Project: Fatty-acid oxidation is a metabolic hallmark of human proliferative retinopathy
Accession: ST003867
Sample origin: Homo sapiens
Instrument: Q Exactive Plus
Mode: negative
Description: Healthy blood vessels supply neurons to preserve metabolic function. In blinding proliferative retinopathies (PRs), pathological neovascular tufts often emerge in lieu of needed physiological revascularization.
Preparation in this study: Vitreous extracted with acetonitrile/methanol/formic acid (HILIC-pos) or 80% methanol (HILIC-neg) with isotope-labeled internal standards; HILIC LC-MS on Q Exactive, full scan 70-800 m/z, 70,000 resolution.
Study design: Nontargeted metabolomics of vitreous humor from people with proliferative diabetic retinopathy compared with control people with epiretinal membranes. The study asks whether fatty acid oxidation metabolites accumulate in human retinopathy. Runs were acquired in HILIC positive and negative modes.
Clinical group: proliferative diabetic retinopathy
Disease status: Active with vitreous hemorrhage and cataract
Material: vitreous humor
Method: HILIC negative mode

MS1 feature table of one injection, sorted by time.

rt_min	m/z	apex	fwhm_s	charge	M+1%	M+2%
2.60	212.067	7.2e5	7	-	-	-
2.60	155.947	4.1e5	25	1	16	-
2.61	175.036	2.3e5	5	-	-	-
2.61	292.891	1.4e5	11	-	-	-
2.62	143.035	2.1e5	11	-	-	-
2.62	175.051	2.0e5	6	-	-	-
2.62	292.946	1.6e5	9	-	-	-
2.62	174.955	9.8e5	18	-	-	-
2.62	156.944	2.6e5	31	-	-	-
2.63	287.044	1.5e5	16	-	-	-
2.63	253.021	1.4e6	35	-	-	-
2.63	168.963	1.2e6	26	-	-	-
2.63	217.003	1.2e6	55	-	-	-
2.63	169.963	1.9e5	14	-	-	-
2.64	117.075	2.6e5	2	-	-	-
2.64	233.924	2.2e5	11	-	-	-
2.64	112.986	1.8e5	6	-	-	-
2.64	285.047	1.7e6	36	-	-	-
2.64	299.063	3.6e5	39	-	-	-
2.64	232.925	1.3e6	14	-	-	-
2.64	187.973	9.7e5	36	-	-	-
2.64	188.970	6.6e5	37	-	-	-
2.64	246.940	6.4e5	15	-	-	-
2.64	196.994	4.0e5	19	-	-	-
2.64	254.961	2.5e5	16	-	-	-
2.64	175.050	2.2e5	8	-	-	-
2.64	95.980	1.9e5	17	-	-	-
2.64	234.921	1.5e5	9	-	-	-
2.65	173.958	1.4e6	33	-	-	-
2.65	177.040	1.1e6	31	-	-	-
2.65	247.041	6.1e5	17	1	5	-
2.65	397.227	2.6e5	3	-	-	-
2.65	208.935	2.0e5	10	-	-	-
2.65	144.067	4.3e5	7	-	-	-
2.65	330.998	1.9e5	13	-	-	-
2.66	232.979	4.9e5	18	-	-	-
2.66	286.046	1.6e5	13	-	-	-
2.66	381.232	1.5e5	3	-	-	-
2.66	125.018	1.4e5	3	-	-	-
2.67	155.002	6.7e5	36	-	-	-
2.67	212.065	5.6e5	22	-	-	-
2.68	220.119	3.1e5	11	-	-	-
2.68	188.978	1.7e5	14	-	-	-
2.68	71.014	2.3e5	11	-	-	-
2.68	274.060	2.1e5	9	-	-	-
2.69	180.053	3.0e5	7	-	-	-
2.69	174.962	2.6e5	17	-	-	-
2.69	116.067	1.7e5	4	-	-	-
2.69	125.018	1.8e5	5	-	-	-
2.70	353.201	5.1e5	3	1	17	-
2.70	249.038	2.2e5	17	-	-	-
2.70	212.061	2.1e5	3	-	-	-
2.70	312.987	1.5e5	12	-	-	-
2.72	177.040	1.1e6	1	-	-	-
2.72	395.144	5.2e5	5	1	24	-
2.72	154.062	4.1e5	7	-	-	-
2.72	127.051	2.7e5	7	-	-	-
2.72	140.047	2.5e5	7	-	-	-
2.72	337.206	2.2e5	4	-	-	-
2.72	316.117	1.7e5	11	-	-	-
2.72	260.956	1.7e5	6	-	-	-
2.72	117.069	1.5e5	6	-	-	-
2.72	342.159	6.3e5	6	1	18	-
2.72	100.934	5.5e5	10	-	-	-
2.72	290.037	3.6e5	5	-	-	-
2.72	304.053	2.4e5	6	-	-	-
2.72	367.228	2.0e5	3	-	-	-
2.73	328.144	9.5e5	5	1	13	-
2.73	296.135	4.0e5	6	1	9	-
2.74	76.970	1.1e6	6	-	-	-
2.74	255.133	2.4e5	4	-	-	-
2.74	141.011	1.9e5	4	-	-	-
2.75	309.174	8.8e5	3	-	-	-
2.75	170.080	2.3e5	7	-	-	-
2.75	157.033	1.8e5	24	-	-	-
2.75	202.986	1.7e5	16	-	-	-
2.76	220.065	2.4e5	25	-	-	-
2.76	212.061	2.1e5	5	-	-	-
2.77	142.020	1.8e6	3	-	-	-
2.77	119.017	8.7e5	10	-	-	-
2.77	160.912	4.4e5	50	-	-	-
2.77	201.026	3.4e5	28	-	-	-
2.77	351.094	2.7e5	15	1	10	-
2.77	176.043	1.8e6	47	-	-	-
2.77	127.001	1.1e6	5	-	-	-
2.77	99.006	7.4e5	2	-	-	-
2.77	365.110	2.0e5	7	-	-	-
2.77	146.966	1.8e5	3	-	-	-
2.77	291.102	1.8e5	10	-	-	-
2.77	383.120	1.5e5	6	-	-	-
2.78	293.180	5.8e5	3	1	20	-
2.78	195.051	2.9e5	24	-	-	-
2.78	205.054	2.2e5	35	-	-	-
2.78	250.108	1.7e5	11	-	-	-
2.78	416.270	3.1e5	10	-	-	-
2.78	245.020	2.0e5	3	-	-	-
2.79	201.989	2.2e5	9	1	16	-
2.79	209.066	5.4e5	48	-	-	-
2.79	215.104	2.5e5	7	-	-	-
2.80	99.006	9.8e5	2	-	-	-
2.80	211.065	3.4e5	36	-	-	-
2.80	175.036	2.5e5	4	-	-	-
2.80	212.061	1.9e5	1	-	-	-
2.80	256.236	1.7e5	21	-	-	-
2.80	194.057	4.3e5	33	-	-	-
2.80	177.047	3.2e5	26	-	-	-
2.80	249.977	2.7e5	30	-	-	-
2.80	211.010	2.2e5	7	-	-	-
2.81	175.051	2.7e5	6	-	-	-
2.81	233.046	2.3e5	5	-	-	-
2.81	391.239	1.6e5	8	-	-	-
2.81	114.056	1.6e6	2	-	-	-
2.81	459.312	2.0e5	8	-	-	-
2.81	176.984	5.3e5	18	-	-	-
2.82	271.085	1.1e6	32	-	-	-
2.82	158.912	4.8e5	51	-	-	-
2.82	117.001	2.1e5	25	-	-	-
2.82	136.991	1.5e5	20	-	-	-
2.82	169.017	2.6e5	15	-	-	-
2.82	378.123	2.5e5	7	-	-	-
2.83	265.148	1.6e6	3	1	17	5
2.83	414.255	2.5e5	9	-	-	-
2.84	119.017	7.1e5	2	-	-	-
2.84	493.318	2.6e5	7	1	29	-
2.84	99.006	1.4e6	3	-	-	-
2.84	257.070	4.3e5	6	-	-	-
2.84	175.035	1.9e5	2	-	-	-
2.84	85.027	1.9e5	5	-	-	-
2.84	497.313	1.6e5	4	-	-	-
2.84	448.260	1.4e5	6	-	-	-
2.85	141.011	7.3e5	4	-	-	-
2.85	432.265	1.9e5	9	-	-	-
2.85	263.107	1.6e5	11	-	-	-
2.85	420.265	1.5e5	3	-	-	-
2.85	94.981	1.3e6	5	-	-	-
2.85	102.056	4.8e5	5	-	-	-
2.85	132.067	1.7e5	6	-	-	-
2.85	100.497	2.0e5	6	-	-	-
2.86	178.087	2.3e5	15	-	-	-
2.86	334.144	1.8e5	7	-	-	-
2.86	212.061	1.5e5	2	-	-	-
2.86	174.059	2.8e5	11	-	-	-
2.86	537.343	2.3e5	7	-	-	-
2.86	168.064	1.8e5	4	-	-	-
2.86	190.999	1.4e5	6	-	-	-
2.87	433.297	1.1e6	10	1	21	-
2.87	299.117	5.9e5	16	-	-	-
2.87	194.053	3.6e5	24	-	-	-
2.87	390.255	3.5e5	8	1	23	-
2.87	481.318	2.1e5	7	-	-	-
2.87	100.934	5.8e5	11	-	-	-
2.87	494.302	4.4e5	17	1	25	-
2.87	408.284	2.4e5	8	-	-	-
2.87	267.091	2.1e5	14	-	-	-
2.87	435.276	1.9e5	6	-	-	-
2.87	475.307	1.7e5	10	-	-	-
2.87	581.371	1.5e5	7	-	-	-
2.88	99.006	1.9e6	3	-	-	-
2.88	250.145	1.7e6	3	1	14	-
2.88	512.331	3.2e5	10	-	-	-
2.88	463.307	2.4e5	10	1	33	-
2.88	184.059	2.1e5	5	-	-	-
2.88	551.359	1.6e5	6	-	-	-
2.88	289.073	1.6e5	8	-	-	-
2.88	467.302	2.3e5	11	-	-	-
2.88	506.302	1.7e5	4	-	-	-
2.88	406.250	1.5e5	9	-	-	-
2.88	508.317	2.3e5	9	-	-	-
2.88	71.014	1.6e5	3	-	-	-
2.89	196.059	1.4e6	7	-	-	-
2.89	278.062	1.8e5	5	-	-	-
2.89	482.302	1.8e5	7	-	-	-
2.89	235.112	1.7e5	9	-	-	-
2.89	339.200	2.8e5	4	1	36	-
2.89	175.035	1.8e5	2	-	-	-
2.89	212.061	1.6e5	2	-	-	-
2.89	510.296	1.4e5	2	-	-	-
2.90	192.070	4.7e5	17	-	-	-
2.90	235.018	1.7e5	7	-	-	-
2.90	140.963	1.6e5	2	-	-	-
2.90	253.075	3.7e5	20	-	-	-
2.90	297.147	3.4e5	3	-	-	-
2.90	492.286	2.6e5	8	-	-	-
2.90	499.328	2.4e5	8	-	-	-
2.90	340.250	1.7e5	5	-	-	-
2.90	277.184	1.6e5	2	-	-	-
2.90	360.065	1.5e5	4	-	-	-
2.91	325.185	7.6e5	4	1	21	-
2.91	246.981	2.1e5	9	-	-	-
2.92	526.346	2.0e5	6	-	-	-
2.92	365.223	3.1e5	10	-	-	-
2.93	311.169	8.3e5	4	1	21	-
2.93	208.073	9.2e5	69	-	-	-
2.93	209.073	1.8e5	3	-	-	-
2.94	208.069	6.0e5	53	-	-	-
2.95	225.080	3.7e5	27	-	-	-
2.95	286.105	2.8e5	9	-	-	-
2.95	141.006	4.6e5	2	-	-	-
2.95	297.154	3.5e5	4	1	14	-
2.95	209.055	2.2e5	5	-	-	-
